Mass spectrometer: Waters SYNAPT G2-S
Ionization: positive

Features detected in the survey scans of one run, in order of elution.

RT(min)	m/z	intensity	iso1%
3.65	505.388	9.2e3	54
3.65	518.889	6.7e3	68
3.65	474.863	5.0e3	-
3.65	835.585	4.7e3	88
3.65	712.507	4.3e3	-
3.65	669.946	4.0e3	-
3.65	429.376	3.8e3	-
3.65	228.232	3.7e3	-
3.65	735.985	3.1e3	-
3.65	660.438	2.7e3	-
3.65	483.877	2.6e3	-
3.65	151.097	2.5e3	-
3.65	584.474	2.3e3	-
3.65	563.068	2.3e3	-
3.65	749.463	2.2e3	-
3.70	579.427	1.4e4	60
3.70	813.572	7.7e3	88
3.70	770.549	7.5e3	-
3.70	562.915	6.0e3	78
3.70	638.972	5.2e3	-
3.70	535.902	5.0e3	-
3.70	606.941	4.8e3	85
3.70	691.960	4.2e3	78
3.70	777.544	4.0e3	84
3.70	403.361	3.6e3	-
3.70	749.037	3.5e3	-
3.70	650.968	3.3e3	-
3.70	603.908	3.2e3	-
3.70	195.123	2.7e3	-
3.70	858.100	2.7e3	-
3.70	319.226	2.6e3	-
3.70	560.327	2.4e3	-
3.70	513.366	2.4e3	-
3.70	461.360	2.2e3	-
3.70	255.232	2.1e3	-
3.75	791.559	1.2e4	89
3.75	860.666	1.2e4	51
3.75	816.641	1.1e4	-
3.75	312.326	1.0e4	-
3.75	772.546	7.2e3	-
3.75	540.902	7.0e3	64
3.75	557.915	6.5e3	47
3.75	690.494	5.7e3	-
3.75	660.985	5.7e3	-
3.75	625.921	3.8e3	75
3.75	501.338	3.3e3	-
3.75	1184.846	3.2e3	64
3.75	251.047	3.0e3	-
3.75	534.052	2.8e3	-
3.75	706.485	2.6e3	-
3.75	661.958	2.6e3	94
3.75	437.312	2.6e3	-
3.75	612.504	2.5e3	-
3.75	1101.730	2.5e3	-
3.75	526.886	2.4e3	-
3.75	757.999	2.4e3	-
3.75	504.365	2.4e3	-
3.75	416.373	2.3e3	-
3.75	477.305	2.3e3	-
3.75	316.263	2.2e3	-
3.75	621.438	2.1e3	-
3.75	407.336	2.0e3	-
3.80	992.745	1.3e4	55
3.80	1080.798	1.2e4	61
3.80	275.164	1.0e4	-
3.80	303.305	9.1e3	-
3.80	360.323	8.0e3	-
3.80	1037.775	7.5e3	38
3.80	796.545	5.3e3	-
3.80	250.178	4.2e3	-
3.80	226.216	4.0e3	-
3.80	503.327	3.8e3	-
3.80	254.248	3.8e3	-
3.80	1140.818	3.5e3	67
3.80	455.338	3.4e3	-
3.80	85.101	3.4e3	-
3.80	276.169	3.3e3	-
3.80	106.037	3.2e3	-
3.80	906.687	3.1e3	-
3.80	656.529	3.1e3	-
3.80	141.164	2.8e3	-
3.80	778.544	2.7e3	-
3.80	267.173	2.6e3	-
3.80	135.117	2.5e3	-
3.80	1189.783	2.5e3	-
3.80	280.263	2.5e3	-
3.80	568.477	2.4e3	-
3.80	1009.743	2.4e3	-
3.80	425.325	2.4e3	-
3.80	1053.770	2.4e3	-
3.80	614.408	2.3e3	-
3.80	303.232	2.3e3	-
3.80	793.065	2.0e3	-
3.85	904.693	1.3e4	-
3.85	948.719	1.3e4	54
3.85	1124.825	1.1e4	63
3.85	1169.854	6.8e3	40
3.85	832.635	4.2e3	-
3.85	628.955	4.1e3	81
3.85	756.535	3.9e3	-
